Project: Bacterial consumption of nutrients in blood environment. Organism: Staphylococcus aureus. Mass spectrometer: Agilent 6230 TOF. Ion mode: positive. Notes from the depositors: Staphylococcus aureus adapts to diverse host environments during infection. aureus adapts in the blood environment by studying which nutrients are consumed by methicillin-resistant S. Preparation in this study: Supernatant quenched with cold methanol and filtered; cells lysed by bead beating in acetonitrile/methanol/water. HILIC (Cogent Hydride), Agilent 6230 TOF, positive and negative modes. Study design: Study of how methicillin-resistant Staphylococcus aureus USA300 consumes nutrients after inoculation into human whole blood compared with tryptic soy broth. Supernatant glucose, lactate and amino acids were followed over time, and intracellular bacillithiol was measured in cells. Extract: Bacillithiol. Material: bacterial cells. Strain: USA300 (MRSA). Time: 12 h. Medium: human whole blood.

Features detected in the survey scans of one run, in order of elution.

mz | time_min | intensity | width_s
472.331 | 9.35 | 8.3e3 | 13
483.321 | 9.37 | 3.0e4 | 16
198.097 | 9.37 | 2.0e4 | 28
525.302 | 9.37 | 1.8e4 | 15
575.269 | 9.37 | 1.4e4 | 29
311.135 | 9.37 | 8.1e3 | 65
365.170 | 9.40 | 9.2e3 | 259
429.304 | 9.40 | 8.6e3 | 8
189.050 | 9.44 | 4.0e4 | 33
415.043 | 9.44 | 2.9e4 | 44
471.105 | 9.44 | 2.7e4 | 44
371.254 | 9.44 | 2.3e4 | 25
292.845 | 9.44 | 1.7e4 | 25
401.122 | 9.44 | 1.6e4 | 44
447.140 | 9.44 | 1.3e4 | 38
510.783 | 9.44 | 1.3e4 | 44
547.362 | 9.44 | 1.3e4 | 44
163.948 | 9.44 | 1.1e4 | 36
445.294 | 9.44 | 9.6e3 | 44
358.979 | 9.44 | 8.8e3 | 44
460.311 | 9.44 | 8.2e3 | 44
365.162 | 9.44 | 8.1e3 | 44
311.127 | 9.44 | 7.9e3 | 16
528.757 | 9.44 | 7.8e3 | 25
357.241 | 9.44 | 7.7e3 | 30
516.250 | 9.45 | 2.1e4 | 343
473.111 | 9.45 | 1.9e4 | 173
422.310 | 9.45 | 1.4e4 | 116
275.085 | 9.45 | 1.0e4 | 40
399.309 | 9.47 | 1.0e4 | 20
358.987 | 9.47 | 9.2e3 | 176
517.355 | 9.47 | 7.8e3 | 267
274.872 | 9.49 | 4.7e4 | 44
87.049 | 9.49 | 1.4e4 | 44
422.303 | 9.49 | 1.3e4 | 44
405.109 | 9.49 | 1.0e4 | 38
497.263 | 9.50 | 8.9e3 | 91
235.119 | 9.52 | 2.8e4 | 44
368.240 | 9.52 | 2.5e4 | 44
179.095 | 9.52 | 1.3e4 | 11
112.995 | 9.52 | 1.1e4 | 44
401.267 | 9.52 | 1.1e4 | 44
155.123 | 9.52 | 9.6e3 | 11
489.317 | 9.52 | 9.1e3 | 44
87.057 | 9.54 | 1.4e4 | 70
274.088 | 9.54 | 1.4e4 | 34
113.003 | 9.54 | 1.2e4 | 153
484.256 | 9.55 | 3.3e4 | 38
400.124 | 9.57 | 3.6e4 | 44
553.369 | 9.57 | 3.0e4 | 38
516.244 | 9.57 | 1.8e4 | 44
157.043 | 9.57 | 1.7e4 | 44
497.257 | 9.57 | 9.0e3 | 45
294.206 | 9.62 | 2.4e4 | 44
459.309 | 9.62 | 2.3e4 | 44
489.210 | 9.62 | 1.5e4 | 44
82.986 | 9.62 | 1.5e4 | 44
394.352 | 9.62 | 1.4e4 | 44
262.179 | 9.62 | 1.3e4 | 44
100.002 | 9.62 | 7.8e3 | 44
168.109 | 9.64 | 8.4e3 | 19
424.295 | 9.64 | 8.4e3 | 72
271.179 | 9.65 | 1.7e4 | 44
328.284 | 9.65 | 1.3e4 | 44
168.099 | 9.65 | 9.6e3 | 16
354.226 | 9.65 | 8.5e3 | 44
140.034 | 9.67 | 3.8e4 | 184
178.130 | 9.67 | 2.7e4 | 116
127.019 | 9.67 | 1.7e4 | 192
430.258 | 9.67 | 8.8e3 | 15
164.989 | 9.70 | 3.7e4 | 44
178.122 | 9.70 | 2.6e4 | 44
321.134 | 9.70 | 8.6e3 | 38
767.158 | 9.72 | 1.2e4 | 179
137.078 | 9.72 | 8.7e3 | 31
100.011 | 9.72 | 8.7e3 | 58
114.896 | 9.72 | 8.7e3 | 125
141.037 | 9.72 | 8.4e3 | 48
485.262 | 9.74 | 1.1e4 | 25
964.477 | 9.74 | 7.9e3 | 219
769.156 | 9.77 | 1.0e4 | 182
139.031 | 9.80 | 3.4e4 | 30
127.011 | 9.80 | 1.6e4 | 44
137.069 | 9.80 | 9.2e3 | 25
448.254 | 9.80 | 9.0e3 | 44
251.143 | 9.82 | 8.3e3 | 15
503.335 | 9.84 | 1.7e4 | 44
426.822 | 9.84 | 1.4e4 | 44
338.341 | 9.84 | 1.2e4 | 44
114.888 | 9.84 | 9.6e3 | 44
438.378 | 9.84 | 8.1e3 | 44
139.039 | 9.85 | 3.6e4 | 121
123.017 | 9.85 | 2.8e4 | 59
825.219 | 9.87 | 1.2e4 | 180
430.253 | 9.87 | 9.8e3 | 8
123.009 | 9.89 | 3.0e4 | 33
429.304 | 9.89 | 8.6e3 | 16
342.860 | 9.94 | 1.6e4 | 44
146.977 | 9.94 | 1.1e4 | 44
494.811 | 9.94 | 8.5e3 | 45
